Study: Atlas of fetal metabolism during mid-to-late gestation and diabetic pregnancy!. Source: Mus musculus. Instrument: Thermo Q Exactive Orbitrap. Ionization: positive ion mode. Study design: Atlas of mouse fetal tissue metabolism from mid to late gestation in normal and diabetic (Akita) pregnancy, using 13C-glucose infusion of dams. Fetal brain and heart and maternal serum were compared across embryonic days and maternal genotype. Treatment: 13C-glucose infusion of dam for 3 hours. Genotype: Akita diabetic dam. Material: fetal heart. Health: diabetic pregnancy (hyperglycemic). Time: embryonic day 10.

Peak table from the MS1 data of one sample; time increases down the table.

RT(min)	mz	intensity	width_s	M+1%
10.43	218.150	7.9e3	17	-
10.43	342.170	7.5e3	102	-
10.43	226.180	7.2e3	44	-
10.43	226.108	7.1e3	44	-
10.43	112.051	6.8e3	31	-
10.43	220.182	6.5e3	130	-
10.43	370.234	6.4e3	37	-
10.43	330.203	6.4e3	46	-
10.43	188.092	6.2e3	21	-
10.43	187.097	6.1e3	33	-
10.43	225.196	6.1e3	24	-
10.43	217.180	5.7e3	37	-
10.49	733.109	9.6e4	17	28
10.49	168.990	6.9e4	17	-
10.49	612.128	6.1e4	17	-
10.49	195.025	4.8e4	17	-
10.49	186.016	3.6e4	20	-
10.49	190.972	3.3e4	17	-
10.49	211.003	2.8e4	17	-
10.49	212.079	2.1e4	47	-
10.49	556.138	2.0e4	17	-
10.49	152.092	1.9e4	24	-
10.49	236.052	1.8e4	13	-
10.49	227.212	1.3e4	433	-
10.49	189.027	1.2e4	17	-
10.49	100.076	1.2e4	414	-
10.49	201.160	8.6e3	361	-
10.49	177.055	8.3e3	89	-
10.49	206.103	7.7e3	127	-
10.49	180.102	7.1e3	24	-
10.49	264.160	6.5e3	40	-
10.49	388.197	6.5e3	23	-
10.49	299.258	5.5e3	38	-
10.54	711.127	2.7e5	17	27
10.54	263.088	7.7e4	17	11
10.54	248.077	6.7e4	17	-
10.54	388.110	3.3e4	13	44
10.54	212.054	2.8e4	81	-
10.54	775.212	1.8e4	20	41
10.54	172.000	1.8e4	20	-
10.54	184.036	1.5e4	34	-
10.54	199.170	1.3e4	436	-
10.54	268.993	1.3e4	13	-
10.54	284.970	1.0e4	13	-
10.54	245.077	8.6e3	13	-
10.54	833.076	7.9e3	17	-
10.54	286.202	5.9e3	93	-
10.54	271.227	5.6e3	103	-
10.60	212.130	4.9e4	83	-
10.60	249.072	3.5e4	17	-
10.60	831.077	3.4e4	17	-
10.60	316.952	1.5e4	26	-
10.60	222.097	1.0e4	20	-
10.60	200.020	8.2e3	13	-
10.60	120.967	7.3e3	20	-
10.60	252.108	7.0e3	23	-
10.65	137.983	1.6e5	17	-
10.65	252.977	1.4e5	17	-
10.65	248.022	1.2e5	17	-
10.65	133.028	1.0e5	17	-
10.65	176.962	9.9e4	26	-
10.65	257.933	8.8e4	17	-
10.65	193.988	4.2e4	26	-
10.65	235.951	3.3e4	17	-
10.65	153.957	2.1e4	17	-
10.65	292.942	1.7e4	17	-
10.65	273.907	1.5e4	13	-
10.65	374.942	1.2e4	17	-
10.65	227.030	1.2e4	20	-
10.65	219.984	1.1e4	86	-
10.65	226.046	1.1e4	17	-
10.65	390.919	1.1e4	13	-
10.65	217.989	8.5e3	20	-
10.65	254.066	6.6e3	20	-
10.65	313.938	6.0e3	13	-
10.65	185.118	4.9e3	33	-
10.71	185.129	8.8e4	23	19
10.71	212.014	5.7e4	26	-
10.71	198.944	5.6e4	33	-
10.71	262.888	4.5e4	20	-
10.71	212.179	3.6e4	33	-
10.71	260.002	3.2e4	30	-
10.71	158.913	3.1e4	26	-
10.71	240.906	2.9e4	20	-
10.71	183.966	2.4e4	26	-
10.71	244.024	2.3e4	30	-
10.71	621.938	1.9e4	13	-
10.71	278.862	1.5e4	23	-
10.71	202.998	1.3e4	27	-
10.71	290.073	1.3e4	26	-
10.71	254.939	1.2e4	61	-
10.71	431.892	1.1e4	17	-
10.71	719.916	9.5e3	13	-
10.71	276.965	9.4e3	13	-
10.71	368.041	9.2e3	20	-
10.71	202.958	8.8e3	20	-
10.71	141.091	8.5e3	388	-
10.71	447.041	7.6e3	17	-
10.71	239.971	7.0e3	20	-
10.71	189.149	6.5e3	44	-
10.71	395.874	6.3e3	17	-
10.71	173.081	6.1e3	114	-
10.76	142.939	1.6e5	30	-
10.76	484.976	9.6e4	23	20
10.76	506.960	7.9e4	23	19
10.76	444.032	5.5e4	23	20
10.76	192.051	4.2e4	13	-
10.76	505.013	2.9e4	23	46
10.76	523.972	2.5e4	30	33
10.76	218.975	1.9e4	23	-
10.76	212.125	1.6e4	30	-
10.76	175.024	1.6e4	13	-
10.76	220.082	1.6e4	20	-
10.76	274.032	1.5e4	13	-
10.76	354.026	1.5e4	27	-
10.76	284.044	1.3e4	13	-
10.76	300.974	1.1e4	27	-
10.76	507.019	1.1e4	20	-
10.76	234.061	1.0e4	13	-
10.76	487.986	9.3e3	13	-
10.76	509.969	8.7e3	16	-
10.76	522.933	8.2e3	13	-
10.76	221.008	8.2e3	17	-
10.76	524.957	7.7e3	20	-
10.76	236.985	7.7e3	17	-
10.76	626.907	7.6e3	13	-
10.76	379.897	7.2e3	17	-
10.76	144.935	6.2e3	20	-
10.82	210.061	1.1e5	16	19
10.82	179.129	8.1e4	23	23
10.82	547.972	3.9e4	26	29
10.82	164.921	2.5e4	26	-
10.82	240.915	1.6e4	33	-
10.82	318.893	1.6e4	33	-
10.82	250.038	1.6e4	30	-
10.82	528.942	1.5e4	23	-
10.82	224.979	1.4e4	23	-
10.82	563.949	1.1e4	26	-
10.82	310.009	1.1e4	13	-
10.82	561.970	8.9e3	20	-
10.82	240.957	8.9e3	23	-
10.82	157.170	8.1e3	61	-
10.82	297.907	8.0e3	13	-
10.82	617.180	6.6e3	47	-
10.82	201.113	6.2e3	89	-
10.82	129.066	5.5e3	50	-
10.82	384.221	5.4e3	24	-
10.87	215.016	1.1e5	17	19
10.87	230.198	3.4e4	34	-
10.87	238.092	3.3e4	16	-
10.87	230.991	1.9e4	13	-
10.87	264.072	1.8e4	20	-
10.87	262.897	1.6e4	30	-
10.87	157.036	1.5e4	17	-
10.87	604.920	7.9e3	20	-
10.87	466.014	7.6e3	16	-
10.87	146.118	4.9e3	20	-
10.93	297.057	1.4e4	24	-
10.93	612.105	5.8e3	13	-
10.93	232.118	5.4e3	20	-
10.98	191.139	2.2e5	20	8
10.98	606.085	2.7e4	20	36
10.98	236.999	9.1e3	34	-
10.98	213.121	8.2e3	31	-
10.98	609.094	7.7e3	13	-
10.98	174.160	7.4e3	24	-
11.04	134.101	2.4e5	21	17
11.04	155.079	9.5e4	28	-
11.04	344.185	3.0e4	17	-
11.04	341.003	2.7e4	34	30
11.04	362.985	1.4e4	34	-
11.04	322.993	1.3e4	28	-
11.04	177.087	1.3e4	28	-
11.04	70.066	1.2e4	17	-
11.04	171.053	1.1e4	38	-
11.04	253.056	9.1e3	14	-
11.04	253.097	8.8e3	17	-
11.04	196.094	8.6e3	17	-
11.04	198.906	6.1e3	49	-
11.04	347.024	5.8e3	21	-
11.04	326.003	5.3e3	14	-
11.04	79.030	5.1e3	53	-
11.09	483.992	7.6e4	24	15
11.09	133.138	3.2e4	17	-
11.09	163.108	2.5e4	24	-
11.09	177.061	2.3e4	24	-
11.09	133.103	1.8e4	21	-
11.09	133.058	1.7e4	21	-
11.09	505.974	1.4e4	24	-
11.09	354.036	1.2e4	60	-
11.09	275.038	1.1e4	21	-
11.09	344.014	1.0e4	28	-
11.09	212.140	1.0e4	21	-
11.09	316.961	9.4e3	56	-
11.09	195.059	8.8e3	17	-
11.09	116.058	7.8e3	21	-
11.09	128.082	6.3e3	28	-
11.09	365.995	5.9e3	21	-
11.09	195.969	5.9e3	53	-
11.09	296.962	5.0e3	46	-
